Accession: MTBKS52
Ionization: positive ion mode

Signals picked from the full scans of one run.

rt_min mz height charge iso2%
3.70 401.159 4.1e1 - -
3.70 112.023 1.3e1 - -
3.70 158.001 1.2e1 - -
3.71 201.011 2.3e1 - -
3.73 185.991 1.9e1 - -
3.74 186.962 2.5e1 - -
3.74 100.509 1.1e1 - -
3.74 100.012 5.1e0 - -
3.75 112.017 1.2e1 - -
3.76 130.970 4.3e1 - -
3.76 128.953 3.4e1 - -
3.76 667.859 1.1e1 - -
3.77 202.012 6.1e0 - -
3.78 100.514 9.1e0 - -
3.79 451.143 1.6e1 - -
3.80 155.006 2.8e1 - -
3.80 598.168 1.0e1 - -
3.81 608.599 3.6e1 - -
3.81 614.149 2.6e1 - -
3.81 1163.292 2.5e1 - -
3.81 675.109 2.1e1 - -
3.81 924.616 1.4e1 - -
3.81 319.042 9.1e0 - -
3.81 115.967 1.2e1 - -
3.81 110.025 9.3e0 - -
3.82 629.140 1.3e1 - -
3.83 111.024 2.5e1 - -
3.84 611.143 7.9e0 - -
3.86 597.145 3.2e1 - -
3.86 318.040 1.8e1 - -
3.86 339.051 1.5e1 - -
3.86 407.170 2.4e1 - -
3.89 618.078 4.0e1 - -
3.92 710.074 1.7e1 - -
3.92 724.110 1.4e1 - -
3.92 209.158 3.2e1 - -
3.92 706.076 1.1e1 - -
3.92 334.028 8.4e0 - -
3.94 143.970 1.2e1 - -
3.94 546.037 1.0e1 - -
3.97 112.021 1.1e1 - -
3.97 107.072 6.1e0 - -
3.97 757.223 4.2e1 - -
3.97 158.009 1.3e1 - -
3.97 115.969 1.1e1 - -
3.97 110.018 9.1e0 - -
3.99 291.185 2.2e1 - -
3.99 149.026 6.1e0 - -
4.01 435.980 4.2e1 - -
4.01 356.073 2.3e1 - -
4.01 309.063 9.1e0 - -
4.01 149.966 6.1e0 - -
4.02 185.988 1.3e1 - -
4.03 697.174 1.0e1 - -
4.03 371.216 9.0e0 - -
4.03 127.079 1.7e1 - -
4.03 338.826 5.2e0 - -
4.05 664.072 4.3e1 - -
4.06 665.084 2.0e1 - -
4.06 100.512 1.1e1 - -
4.07 956.124 4.3e1 - -
4.07 478.567 1.5e1 - -
4.08 184.977 6.1e0 - -
4.09 293.064 2.8e1 - -
4.10 110.022 1.0e1 - -
4.11 431.088 4.2e1 - -
4.12 115.964 1.5e1 - -
4.12 142.966 1.3e1 - -
4.12 112.017 9.1e0 - -
4.13 185.990 1.5e1 - -
4.13 115.968 1.2e1 - -
4.13 169.976 7.4e0 - -
4.14 155.001 3.0e1 - -
4.14 145.925 5.4e0 - -
4.15 330.554 4.1e1 - -
4.15 773.196 3.4e1 1 -
4.15 610.263 2.1e1 - -
4.15 613.167 1.6e1 - -
4.15 549.153 1.5e1 - -
4.15 1466.314 6.1e0 - -
4.16 593.127 4.3e1 - -
4.16 591.617 3.7e1 - -
4.16 1747.342 2.6e1 - -
4.16 956.124 1.8e1 - -
4.16 110.018 1.1e1 - -
4.17 1184.251 3.8e1 - -
4.17 659.086 2.2e1 - -
4.17 584.120 1.8e1 - -
4.17 900.138 1.4e1 - -
4.19 171.997 7.1e0 - -
4.20 758.221 1.3e1 - -
4.21 757.228 2.7e1 - -
4.21 186.959 2.0e1 - -
4.21 112.020 1.5e1 - -
4.22 143.962 8.1e0 - -
4.23 130.968 3.4e1 - -
4.23 201.012 2.4e1 - -
4.23 110.024 1.6e1 - -
4.23 100.511 1.2e1 - -
4.25 332.120 1.2e1 - -
